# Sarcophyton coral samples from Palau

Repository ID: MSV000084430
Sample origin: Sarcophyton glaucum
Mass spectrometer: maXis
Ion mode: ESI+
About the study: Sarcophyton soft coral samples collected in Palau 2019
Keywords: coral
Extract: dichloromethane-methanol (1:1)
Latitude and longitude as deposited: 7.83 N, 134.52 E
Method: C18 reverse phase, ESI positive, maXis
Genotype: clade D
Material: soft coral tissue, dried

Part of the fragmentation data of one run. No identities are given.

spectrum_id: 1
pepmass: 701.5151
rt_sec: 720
peaks:
  293.1228: 89
  294.1252: 13
  317.1576: 4
  321.1552: 3
  446.3199: 4
  698.5773: 4
  699.5334: 8
  701.5138: 100

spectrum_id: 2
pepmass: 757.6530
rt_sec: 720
peaks:
  97.0691: 44
  147.0903: 45
  149.1052: 53
  161.1072: 86
  175.1250: 35
  203.1573: 42
  255.1955: 74
  311.2588: 72
  349.1899: 73
  535.3199: 36
  647.4451: 100
  648.4531: 70
  754.6230: 71
  755.6066: 96

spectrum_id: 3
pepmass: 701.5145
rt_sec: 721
peaks:
  293.1231: 94
  294.1250: 16
  701.5140: 100

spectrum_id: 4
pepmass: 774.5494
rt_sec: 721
peaks:
  104.0744: 17
  120.9352: 27
  132.0737: 7
  163.9839: 38
  307.2863: 12
  463.2188: 15
  633.5189: 21
  634.5244: 10
  731.5024: 68
  732.5087: 28
  733.5103: 13
  771.6232: 32
  772.5737: 100
  774.5510: 74

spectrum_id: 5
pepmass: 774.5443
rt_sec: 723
peaks:
  104.0752: 23
  120.9369: 13
  132.0730: 10
  135.0894: 9
  163.9830: 43
  307.2889: 15
  463.2185: 19
  611.5348: 8
  633.5245: 23
  634.5306: 11
  731.4989: 56
  732.5049: 30
  771.6235: 21
  772.5735: 100

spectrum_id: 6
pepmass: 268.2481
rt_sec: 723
peaks:
  83.0494: 8
  95.0531: 16
  97.0697: 7
  184.1815: 14
  186.1998: 100
  226.2338: 78
  227.2424: 11
  228.0865: 8

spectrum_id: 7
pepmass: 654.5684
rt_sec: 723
peaks:
  84.9931: 20
  95.0528: 3
  99.0118: 3
  109.0682: 6
  137.1039: 4
  144.0752: 3
  157.0257: 6
  237.2025: 5
  239.2135: 3
  339.2453: 12
  370.2808: 3
  651.5408: 11
  652.5532: 55
  654.5664: 100

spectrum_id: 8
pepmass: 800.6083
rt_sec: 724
peaks:
  104.0748: 13
  132.0732: 8
  178.0835: 2
  184.0506: 4
  185.9690: 2
  371.2505: 3
  738.5038: 3
  796.5262: 3
  797.5302: 16
  797.6438: 9
  798.5356: 5
  798.5929: 4
  798.6451: 7
  800.6072: 100

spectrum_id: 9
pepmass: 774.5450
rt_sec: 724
peaks:
  104.0738: 22
  120.9371: 47
  163.9835: 79
  307.2867: 22
  463.2177: 30
  611.5330: 19
  633.5262: 46
  634.5295: 21
  731.5030: 98
  732.5071: 51
  733.5035: 17
  771.6266: 30
  772.5710: 80
  774.5483: 100

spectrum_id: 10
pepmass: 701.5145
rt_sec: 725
peaks:
  293.1222: 100
  294.1252: 13
  317.1614: 4
  699.5450: 6
  701.5135: 85

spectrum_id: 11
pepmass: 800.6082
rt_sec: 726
peaks:
  104.0753: 16
  132.0733: 7
  167.9554: 5
  178.0835: 2
  184.0494: 7
  185.9678: 2
  371.2465: 5
  780.6396: 2
  796.5264: 6
  797.5296: 35
  797.6456: 11
  798.5329: 12
  798.6440: 6
  800.6089: 100

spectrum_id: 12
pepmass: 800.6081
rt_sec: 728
peaks:
  104.0747: 27
  132.0731: 7
  167.9552: 5
  184.0504: 10
  185.9698: 2
  226.0028: 2
  371.2486: 2
  389.2584: 2
  796.5259: 11
  797.5312: 49
  797.6484: 10
  798.5335: 17
  798.6469: 10
  800.6077: 100

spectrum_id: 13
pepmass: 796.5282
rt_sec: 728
peaks:
  104.0742: 10
  124.9074: 2
  132.0729: 3
  167.9567: 10
  184.0509: 16
  185.0570: 2
  185.9680: 5
  361.2650: 2
  371.2450: 3
  737.5007: 2
  753.4875: 3
  754.4883: 2
  793.6599: 2
  796.5272: 100

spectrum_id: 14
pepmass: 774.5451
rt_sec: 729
peaks:
  120.9361: 36
  145.9704: 11
  163.9836: 79
  307.2878: 23
  445.2633: 9
  463.2177: 25
  611.5433: 11
  633.5211: 43
  634.5277: 19
  731.5004: 100
  732.5038: 55
  733.5104: 14
  772.5734: 21
  774.5462: 98

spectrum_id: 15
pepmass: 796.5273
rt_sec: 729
peaks:
  104.0755: 6
  132.0724: 4
  167.9555: 8
  184.0511: 31
  185.9673: 3
  349.2017: 2
  361.2630: 1
  371.2478: 3
  737.4972: 2
  753.4821: 4
  754.4885: 2
  793.6603: 2
  794.6755: 2
  796.5281: 100

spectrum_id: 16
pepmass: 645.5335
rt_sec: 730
peaks:
  262.2372: 5
  264.2531: 75
  265.2565: 17
  280.2487: 31
  281.2529: 5
  500.4782: 8
  502.4945: 94
  503.4976: 35
  504.5004: 6
  518.4880: 8
  520.5056: 100
  521.5086: 33
  522.5134: 7
  627.5208: 4

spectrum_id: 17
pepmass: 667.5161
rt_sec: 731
peaks:
  101.9378: 3
  129.9738: 20
  147.9867: 95
  148.9883: 4
  540.4745: 6
  542.4890: 79
  543.4919: 33
  544.4957: 5
  558.4855: 7
  560.4998: 88
  561.5032: 36
  562.5086: 4
  665.5026: 11
  667.5146: 100

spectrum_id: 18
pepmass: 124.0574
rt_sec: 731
peaks:
  80.0142: 5
  83.0250: 53
  106.0329: 5
  107.0326: 12
  109.0445: 5
  122.0646: 12
  124.0573: 100

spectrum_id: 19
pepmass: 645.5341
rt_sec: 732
peaks:
  121.0711: 5
  262.2371: 7
  264.2531: 87
  265.2558: 19
  280.2492: 35
  281.2538: 7
  500.4792: 9
  502.4947: 100
  503.4986: 37
  504.5018: 7
  518.4882: 9
  520.5057: 90
  521.5092: 34
  522.5123: 7

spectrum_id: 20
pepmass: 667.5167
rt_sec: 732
peaks:
  101.9387: 4
  129.9739: 17
  147.9869: 100
  226.9326: 10
  540.4718: 9
  542.4885: 78
  543.4916: 32
  544.4957: 5
  558.4855: 8
  560.4999: 91
  561.5024: 33
  562.5052: 6
  665.4991: 10
  667.5161: 96

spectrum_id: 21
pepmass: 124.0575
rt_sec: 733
peaks:
  65.9973: 3
  68.0111: 2
  77.0009: 3
  83.0245: 31
  84.0218: 2
  95.0266: 3
  96.0305: 2
  106.0338: 3
  107.0279: 10
  108.0381: 3
  122.0696: 7
  124.0576: 100

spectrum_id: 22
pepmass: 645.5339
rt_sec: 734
peaks:
  262.2372: 9
  264.2531: 83
  265.2556: 17
  280.2493: 30
  281.2512: 7
  500.4793: 13
  501.4834: 6
  502.4948: 99
  503.4985: 38
  504.5024: 6
  518.4902: 15
  520.5060: 100
  521.5091: 37
  522.5125: 8

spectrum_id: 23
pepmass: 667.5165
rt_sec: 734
peaks:
  129.9738: 19
  147.9868: 99
  540.4730: 12
  541.4764: 5
  542.4891: 81
  543.4933: 31
  544.4991: 8
  558.4840: 16
  559.4893: 6
  560.5004: 79
  561.5028: 37
  562.5108: 6
  665.5004: 15
  667.5154: 100

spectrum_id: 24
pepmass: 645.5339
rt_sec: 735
peaks:
  262.2377: 12
  264.2531: 84
  265.2563: 16
  280.2495: 36
  281.2528: 8
  500.4810: 14
  502.4948: 100
  503.4983: 37
  504.5002: 7
  518.4904: 15
  519.4935: 7
  520.5059: 99
  521.5083: 37
  522.5127: 6

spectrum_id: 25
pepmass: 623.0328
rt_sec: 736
peaks:
  289.9302: 5
  331.9424: 8
  351.9494: 5
  393.9630: 18
  413.9698: 11
  415.9645: 10
  455.9814: 16
  457.9758: 5
  475.9887: 17
  477.9850: 32
  540.0040: 87
  541.0092: 10
  558.0142: 29
  623.0311: 100

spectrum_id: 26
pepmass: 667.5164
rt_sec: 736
peaks:
  115.0553: 11
  129.9745: 17
  147.9870: 100
  395.3199: 6
  540.4709: 14
  541.4750: 5
  542.4878: 69
  543.4890: 26
  558.4835: 16
  560.5009: 78
  561.5057: 20
  622.0251: 34
  665.4993: 13
  667.5134: 83

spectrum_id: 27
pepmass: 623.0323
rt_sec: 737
peaks:
  289.9305: 4
  331.9423: 8
  351.9517: 7
  393.9629: 16
  413.9696: 10
  415.9653: 10
  455.9817: 15
  457.9771: 4
  475.9892: 14
  477.9849: 30
  540.0040: 78
  541.0081: 10
  558.0153: 26
  623.0323: 100

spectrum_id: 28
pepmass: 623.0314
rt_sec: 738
peaks:
  289.9296: 7
  331.9424: 12
  351.9500: 7
  393.9631: 22
  413.9693: 12
  415.9673: 11
  455.9814: 17
  457.9803: 5
  475.9886: 17
  477.9850: 34
  540.0039: 88
  541.0057: 10
  558.0147: 29
  623.0313: 100

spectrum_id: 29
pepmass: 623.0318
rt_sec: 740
peaks:
  290.9126: 5
  331.9430: 9
  351.9503: 6
  393.9623: 18
  413.9698: 11
  415.9652: 11
  455.9805: 17
  457.9776: 5
  475.9905: 17
  477.9844: 31
  540.0042: 83
  541.0032: 8
  558.0150: 27
  623.0322: 100

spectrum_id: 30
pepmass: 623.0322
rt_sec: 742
peaks:
  289.9300: 4
  331.9437: 9
  351.9508: 5
  393.9629: 16
  413.9700: 11
  415.9653: 10
  455.9804: 13
  457.9781: 5
  475.9881: 17
  477.9851: 30
  540.0037: 85
  541.0049: 9
  558.0150: 28
  623.0316: 100

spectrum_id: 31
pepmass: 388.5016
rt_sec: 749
peaks:
  84.9218: 8
  119.0551: 7
  133.9436: 13
  206.9114: 7
  245.0896: 7
  250.9277: 8
  266.8961: 11
  326.2018: 14
  341.1671: 70
  342.1708: 19
  359.1778: 100
  360.1889: 21
  371.1738: 12
  377.1922: 11

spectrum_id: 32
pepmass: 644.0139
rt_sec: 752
peaks:
  214.8968: 6
  325.2023: 100
  326.2074: 19
  327.2173: 14
  339.1839: 17
  340.1888: 10
  341.1988: 22
  343.2150: 10
  359.1798: 9
  502.4893: 4
  520.5057: 11
  521.5065: 6
  602.0299: 6
  644.0137: 74
